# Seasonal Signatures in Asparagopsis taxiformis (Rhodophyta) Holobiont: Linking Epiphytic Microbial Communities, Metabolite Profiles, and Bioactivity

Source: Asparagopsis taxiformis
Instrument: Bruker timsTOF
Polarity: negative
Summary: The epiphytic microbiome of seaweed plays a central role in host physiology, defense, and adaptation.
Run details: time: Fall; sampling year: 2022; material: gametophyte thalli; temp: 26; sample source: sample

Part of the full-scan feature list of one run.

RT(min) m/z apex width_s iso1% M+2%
5.55 598.5857 2.1e3 32 - -
5.57 437.6808 5.2e3 8 - -
5.57 428.8480 3.9e3 7 - -
5.57 424.8522 3.5e3 7 - -
5.57 356.7184 3.4e3 10 - -
5.57 354.7205 3.2e3 8 - -
5.57 504.6795 3.1e3 20 - -
5.57 717.4921 3.1e3 8 - -
5.57 357.7548 3.0e3 7 - -
5.57 719.4905 2.9e3 7 - -
5.57 358.7164 2.1e3 7 - -
5.57 480.7183 1.8e3 18 - -
5.57 332.7277 1.4e3 13 - -
5.60 441.6773 5.7e3 8 - -
5.60 524.6682 5.3e3 25 - -
5.60 520.6705 4.7e3 29 - -
5.60 442.6783 4.6e3 10 - -
5.60 440.6812 4.0e3 10 - -
5.60 291.8301 3.7e3 9 - -
5.60 289.8327 3.5e3 10 - -
5.60 566.5954 2.9e3 36 - -
5.60 400.8257 2.6e3 9 - -
5.60 282.8434 2.2e3 10 - -
5.60 476.7485 2.0e3 9 - -
5.60 667.5076 1.9e3 7 - -
5.63 562.5991 5.7e3 31 - -
5.63 564.5977 5.5e3 31 - -
5.63 446.7738 4.0e3 7 - -
5.63 444.7753 3.4e3 11 - -
5.63 502.6434 3.3e3 23 - -
5.63 520.7466 1.8e3 7 - -
5.63 594.6612 1.8e3 7 - -
5.63 326.7526 1.6e3 16 - -
5.63 576.5790 1.5e3 9 - -
5.66 496.7296 5.4e3 21 - -
5.66 494.7320 5.0e3 16 - -
5.66 884.3526 4.7e3 11 - -
5.66 886.3504 4.4e3 11 - -
5.66 546.6365 4.0e3 9 - -
5.66 498.7274 2.7e3 19 - -
5.66 888.3472 2.6e3 7 - -
5.66 312.8235 2.5e3 64 - -
5.66 548.6336 2.1e3 9 - -
5.66 492.7348 1.9e3 17 - -
5.66 510.6839 1.7e3 11 - -
5.69 414.6826 5.2e3 45 - -
5.69 490.6199 4.7e3 7 - -
5.69 562.8030 4.5e3 9 - -
5.69 564.8003 4.4e3 7 - -
5.69 698.5003 4.2e3 11 - -
5.69 696.5019 3.7e3 9 - -
5.69 560.6001 3.6e3 33 - -
5.69 442.6417 3.5e3 7 - -
5.69 544.6408 3.4e3 7 - -
5.69 492.6312 2.9e3 9 - -
5.69 882.3539 2.7e3 11 - -
5.69 512.6840 1.8e3 30 - -
5.69 342.8282 1.7e3 11 - -
5.69 608.9957 1.6e3 9 - -
5.69 612.7044 1.6e3 25 - -
5.72 250.7542 5.6e3 9 - -
5.72 404.7045 5.6e3 11 - -
5.72 469.6899 4.1e3 9 - -
5.72 400.7086 3.6e3 13 - -
5.72 549.6163 3.0e3 8 - -
5.72 551.6131 2.4e3 9 - -
5.72 467.6915 2.4e3 9 - -
5.72 588.6644 2.4e3 9 - -
5.72 368.7421 2.2e3 11 - -
5.72 586.6671 2.2e3 11 - -
5.72 550.6674 1.3e3 23 - -
5.76 674.6340 5.3e3 11 - -
5.76 372.7366 5.2e3 9 - -
5.76 370.7389 4.9e3 9 - -
5.76 300.9185 4.8e3 8 - -
5.76 252.7523 4.7e3 9 - -
5.76 298.9205 4.1e3 8 - -
5.76 586.6003 3.8e3 11 - -
5.76 588.5984 3.4e3 11 - -
5.76 458.7546 2.7e3 19 - -
5.76 424.7081 2.5e3 9 - -
5.76 460.7523 2.4e3 9 - -
5.76 456.7573 2.3e3 14 - -
5.76 556.6586 2.0e3 8 - -
5.76 722.5188 2.0e3 8 - -
5.76 412.6857 1.6e3 9 - -
5.76 161.1006 1.5e3 26 - -
5.76 672.6313 1.5e3 14 - -
5.79 680.6276 5.5e3 9 - -
5.79 718.5237 4.2e3 11 - -
5.79 512.6653 4.0e3 11 - -
5.79 720.5215 3.6e3 11 - -
5.79 674.5997 3.0e3 13 - -
5.79 672.6009 2.9e3 17 - -
5.79 634.5875 2.7e3 15 - -
5.79 422.7116 2.7e3 9 - -
5.79 662.4982 2.4e3 13 - -
5.79 428.7445 2.1e3 14 - -
5.79 530.7760 2.0e3 8 - -
5.79 558.6561 1.9e3 11 - -
